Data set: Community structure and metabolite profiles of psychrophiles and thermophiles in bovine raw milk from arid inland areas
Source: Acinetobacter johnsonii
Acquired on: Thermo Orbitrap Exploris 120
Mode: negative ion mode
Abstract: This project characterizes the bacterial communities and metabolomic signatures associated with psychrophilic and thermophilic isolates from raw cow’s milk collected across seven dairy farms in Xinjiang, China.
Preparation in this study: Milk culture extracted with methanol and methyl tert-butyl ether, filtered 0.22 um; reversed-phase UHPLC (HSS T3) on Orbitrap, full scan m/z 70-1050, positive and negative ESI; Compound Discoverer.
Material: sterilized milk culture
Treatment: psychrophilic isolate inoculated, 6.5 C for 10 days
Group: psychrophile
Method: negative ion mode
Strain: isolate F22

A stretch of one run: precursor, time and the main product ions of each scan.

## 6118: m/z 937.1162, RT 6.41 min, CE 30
100.9340 100
144.9245 28
241.2186 21
242.2208 9
267.2350 16
268.2374 16
376.8070 7
611.1302 12
671.1431 8
680.1872 8
691.1478 14
741.3257 7

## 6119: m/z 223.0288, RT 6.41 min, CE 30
78.9651 2
124.0652 2
223.0290 100

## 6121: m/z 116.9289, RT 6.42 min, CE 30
99.9261 2
116.9290 100

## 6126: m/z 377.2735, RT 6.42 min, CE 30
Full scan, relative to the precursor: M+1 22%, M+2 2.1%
99.3640 87
128.5975 100

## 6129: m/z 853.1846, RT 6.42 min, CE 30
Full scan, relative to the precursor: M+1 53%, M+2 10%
168.0436 14
178.8846 17
196.8966 26
259.2420 13
283.2654 45
303.2342 100
381.0376 14
423.0432 26
488.0873 17
608.1210 16
628.1393 17
647.1398 24
719.1601 14

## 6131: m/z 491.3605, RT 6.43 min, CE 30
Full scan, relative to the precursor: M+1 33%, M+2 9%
433.2645 100
434.2661 13

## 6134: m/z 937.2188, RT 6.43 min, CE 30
100.9340 100
116.9295 10
144.9243 22
171.1889 8
235.1797 8
241.2183 24
242.2227 21
267.2333 19
268.2382 9
531.1063 12
551.1090 11
571.1143 16
591.1240 16
611.1263 20
671.1396 11
691.1496 12
711.1573 10

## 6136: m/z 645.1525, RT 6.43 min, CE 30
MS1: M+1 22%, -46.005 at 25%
116.9293 8
152.9962 18
196.0175 6
239.2075 6
253.2166 7
255.2352 13
319.0592 9
339.0622 23
359.0694 28
379.0768 38
381.2112 9
399.0822 63
407.1863 11
409.2060 17
419.0879 42
425.1953 15
439.0951 28
459.1013 27
479.1080 30
511.1645 26
512.1708 48
513.1683 38
627.3953 11
627.5225 100

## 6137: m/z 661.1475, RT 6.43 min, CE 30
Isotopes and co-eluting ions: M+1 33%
115.0550 24
239.2038 21
241.2174 32
248.2995 15
253.1927 23
255.2344 51
309.0341 22
329.0437 21
349.0477 26
357.1760 17
369.0532 25
372.1930 35
404.3507 19
406.1789 33
407.1877 36
475.0990 24
511.1676 100
529.1767 22
626.4021 20

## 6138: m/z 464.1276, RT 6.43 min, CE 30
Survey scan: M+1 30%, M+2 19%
61.9886 100
198.7802 6
405.2337 79
406.2368 32

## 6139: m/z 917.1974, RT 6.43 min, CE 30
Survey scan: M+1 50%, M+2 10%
116.9289 100
140.8588 20
153.8657 18
288.2513 21
373.2180 23
467.0462 28
468.0574 26
472.1905 21
487.0559 22
551.0925 30
552.0936 25
571.0986 34
572.1017 25
591.1030 36
592.1099 35
608.1727 21
612.1146 30
671.1400 35
672.1298 46
692.1429 48

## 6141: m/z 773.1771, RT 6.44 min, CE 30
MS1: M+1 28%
116.9290 12
140.0135 4
152.9966 3
168.0439 9
178.8846 6
196.8952 15
202.2047 2
255.2334 3
279.2344 3
281.2495 100
282.2517 12
283.2651 35
284.2695 5
309.2808 10
335.0506 2
347.0492 3
358.8175 2
367.0569 4
387.0628 11
407.0703 13
427.0764 19
447.0814 20
467.0888 27
468.1020 2
469.4546 3
487.0950 37
488.1022 5
507.1023 43
508.1104 5
508.3470 3
527.1094 34
547.1169 15
567.1220 27
587.1296 21
640.9998 10
642.0059 3

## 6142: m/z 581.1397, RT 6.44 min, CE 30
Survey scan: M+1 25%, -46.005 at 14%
83.9910 48
116.9294 100
255.2354 53
298.8220 51
436.7826 55

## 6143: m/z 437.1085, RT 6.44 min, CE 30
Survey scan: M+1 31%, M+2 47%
61.6098 24
77.5965 20
163.7579 20
182.9688 19
269.0336 100

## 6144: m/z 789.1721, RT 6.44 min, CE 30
116.9292 69
152.9968 37
255.2342 84
277.2188 39
281.2492 100
283.2642 37
284.2664 26
431.1951 41
485.1515 20
534.2179 24

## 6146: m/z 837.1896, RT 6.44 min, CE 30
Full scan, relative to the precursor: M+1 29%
116.9290 5
152.9963 3
241.0128 5
259.0223 4
269.2499 4
281.2489 6
282.2527 6
283.2652 11
284.2673 6
371.0496 4
391.0564 10
392.0559 4
411.0628 18
431.0699 31
451.0770 42
471.0823 58
491.0884 69
492.0923 5
511.0964 85
512.0944 6
531.1024 93
531.1989 7
532.1031 8
551.1097 100
552.1091 7
571.1151 78
572.1183 7
591.1212 42
592.1200 4
611.1277 55
612.1384 7
631.1359 72
632.1340 9
651.1421 19
785.6619 5
786.6592 14

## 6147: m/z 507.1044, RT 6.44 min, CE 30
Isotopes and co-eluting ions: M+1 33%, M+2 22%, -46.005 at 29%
131.0157 2
329.0028 6
347.0130 3
381.1789 3
461.0151 3
461.0995 100
462.0995 15

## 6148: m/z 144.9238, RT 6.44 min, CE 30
46.1899 3
94.1321 3
100.9340 100
108.4562 3

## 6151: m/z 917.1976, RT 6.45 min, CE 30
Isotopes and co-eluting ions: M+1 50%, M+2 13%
103.0407 40
116.9287 52
281.2487 12
397.0487 10
405.0365 19
407.0300 13
417.0547 8
425.0408 33
427.0392 27
445.0458 28
447.0437 37
465.0541 18
467.0506 46
485.0609 15
487.0560 43
505.0627 9
507.0626 24
511.0803 18
527.0674 12
531.0858 35
547.0723 11
551.0908 79
552.0922 6
571.0983 73
572.1013 6
591.1048 81
592.1127 9
611.1086 58
612.1107 10
631.1180 44
651.1199 43
671.1282 100
672.1309 15
691.1354 100
692.1371 8
711.1414 39

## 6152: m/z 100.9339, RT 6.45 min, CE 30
59.0142 1
73.0296 1
100.9340 100

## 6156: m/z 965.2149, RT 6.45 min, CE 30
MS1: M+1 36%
116.9290 7
293.0418 5
439.0565 6
455.0872 4
459.0630 14
479.0689 25
499.0747 38
500.0815 4
517.0876 4
519.0808 57
520.0868 9
539.0888 71
540.0970 10
559.0952 82
560.1018 12
579.1021 95
580.1034 12
599.1087 100
600.1130 15
619.1152 98
620.1189 11
639.1206 78
640.1266 11
659.1274 63
660.1339 8
679.1331 41
680.1327 5
699.1406 47
700.1465 10
719.1479 66
719.3090 4
720.1520 11
739.1523 52
740.1569 8
759.1619 12
947.1633 3

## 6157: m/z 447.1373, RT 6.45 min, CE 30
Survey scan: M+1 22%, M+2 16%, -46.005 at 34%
55.7078 3
62.4700 3
66.5047 3
66.7378 3
229.6715 3
269.0346 100
269.0711 5
270.0368 8

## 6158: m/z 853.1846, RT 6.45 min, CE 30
116.9294 11
134.8956 14
178.8851 28
196.8956 24
283.2649 43
303.2339 100
305.3812 12
353.3468 14
408.7131 12
567.1005 13
680.4063 15

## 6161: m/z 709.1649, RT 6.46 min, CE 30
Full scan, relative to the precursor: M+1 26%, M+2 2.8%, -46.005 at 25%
78.9600 9
130.0883 17
241.2179 43
242.2212 28
255.2347 15
256.2366 9
274.8818 38
275.8818 9
276.8797 9
279.2361 10
323.2728 11
342.8060 9
343.0564 17
363.0623 28
383.0685 47
388.9673 59
389.9699 18
390.9681 22
403.0783 53
406.3469 39
423.0820 70
424.3572 90
425.2820 16
425.9929 8
443.0887 89
463.0956 100
483.1019 69
503.1180 45
505.0556 13
523.1160 72
541.2521 40
543.1212 27
583.2974 38
655.3470 11
663.5077 42

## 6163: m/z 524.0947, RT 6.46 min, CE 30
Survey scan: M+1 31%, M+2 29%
61.9886 47
105.0923 2
130.9237 2
156.8343 2
390.9672 4
391.2354 100
391.3022 3
392.2372 28
469.2109 3

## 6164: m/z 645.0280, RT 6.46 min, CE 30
339.0638 56
399.0830 79
419.0916 63
479.1040 59
512.1725 100
513.1721 46
574.7620 44
627.5222 71

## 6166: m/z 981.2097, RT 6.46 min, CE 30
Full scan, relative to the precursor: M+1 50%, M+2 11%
103.0404 40
116.9289 17
255.2333 39
277.2182 12
279.2337 36
280.2361 27
281.2478 24
282.2528 15
429.0351 12
441.0540 12
449.0395 31
451.0347 23
469.0477 35
471.0404 33
489.0534 28
491.0480 55
509.0601 11
511.0570 48
531.0639 35
535.0803 17
551.0704 23
555.0860 35
571.0762 17
575.0905 66
595.0968 88
615.1030 100
616.1099 18
635.1099 95
636.1111 20
655.1167 82
675.1234 59
695.1271 48
715.1359 81
735.1414 98
736.1465 17
755.1452 56

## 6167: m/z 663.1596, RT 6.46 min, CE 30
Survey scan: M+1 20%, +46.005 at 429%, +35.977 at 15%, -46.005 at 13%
90.8624 21
98.9009 23
241.2193 54
245.0362 22
367.2987 34
372.1947 100
477.1089 46
479.4426 26
512.1577 33
513.1698 40
626.3931 81
627.3946 32

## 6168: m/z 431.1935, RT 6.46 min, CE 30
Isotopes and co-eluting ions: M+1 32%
66.9306 4
130.1583 4
149.0900 4
162.9168 14
177.9041 11
178.9116 27
341.0747 7
413.1854 15
431.1942 100

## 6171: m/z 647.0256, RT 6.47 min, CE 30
78.9594 13
96.9703 3
116.9292 2
152.9964 28
227.2025 4
239.2030 2
241.2183 5
255.2336 85
346.9209 58
347.9226 3
388.9030 3
388.9685 100
389.0341 3
389.9695 9
391.2230 7
400.0883 2
409.2384 4
461.0086 29
462.0088 3
469.2132 18
479.0185 7
503.0541 16
514.1729 2
521.0666 3
583.3006 11
628.5263 15
629.5248 4

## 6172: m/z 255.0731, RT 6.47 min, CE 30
134.9148 91
149.1408 91
174.2207 100

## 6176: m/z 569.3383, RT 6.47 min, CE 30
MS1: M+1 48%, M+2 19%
391.2350 100
392.2376 13
505.3228 3
523.3332 5

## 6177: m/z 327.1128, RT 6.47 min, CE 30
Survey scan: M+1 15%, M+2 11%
59.0140 100
69.1115 91
180.4885 92

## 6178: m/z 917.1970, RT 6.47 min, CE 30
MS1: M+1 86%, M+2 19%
116.9291 100
225.9050 22
249.9104 21
521.9642 21

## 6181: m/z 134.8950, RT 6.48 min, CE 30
134.8686 2
134.8951 100
134.9166 1
134.9220 1
134.9397 1

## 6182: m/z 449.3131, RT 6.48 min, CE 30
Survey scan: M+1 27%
145.8276 28
166.0876 31
233.8580 30
269.0336 50
271.0351 100

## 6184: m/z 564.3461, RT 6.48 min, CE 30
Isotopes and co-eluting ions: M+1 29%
109.0415 3
112.9434 3
230.7629 3
233.9873 3
404.1595 3
499.2434 3
564.3452 100

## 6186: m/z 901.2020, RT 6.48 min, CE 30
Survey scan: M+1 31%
114.9340 5
116.9295 10
415.0574 10
424.0553 4
435.0621 17
455.0681 32
456.0733 5
475.0765 37
493.0892 4
495.0815 52
496.0842 5
515.0876 69
516.0958 5
535.0957 75
536.1020 12
555.1024 95
556.1066 11
575.1087 98
575.2203 6
576.1135 11
595.1155 100
596.1173 11
615.1215 86
616.1320 10
635.1284 50
636.1323 7
655.1345 41
675.1412 65
676.1430 10
695.1450 42
696.1566 7
715.1494 7
734.5215 9
735.5229 13
863.5846 7
864.5808 14

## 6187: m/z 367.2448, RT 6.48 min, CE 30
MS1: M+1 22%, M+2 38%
63.9313 90
93.8658 95
94.8834 100

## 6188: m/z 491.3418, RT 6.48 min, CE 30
433.2644 100
434.2661 13
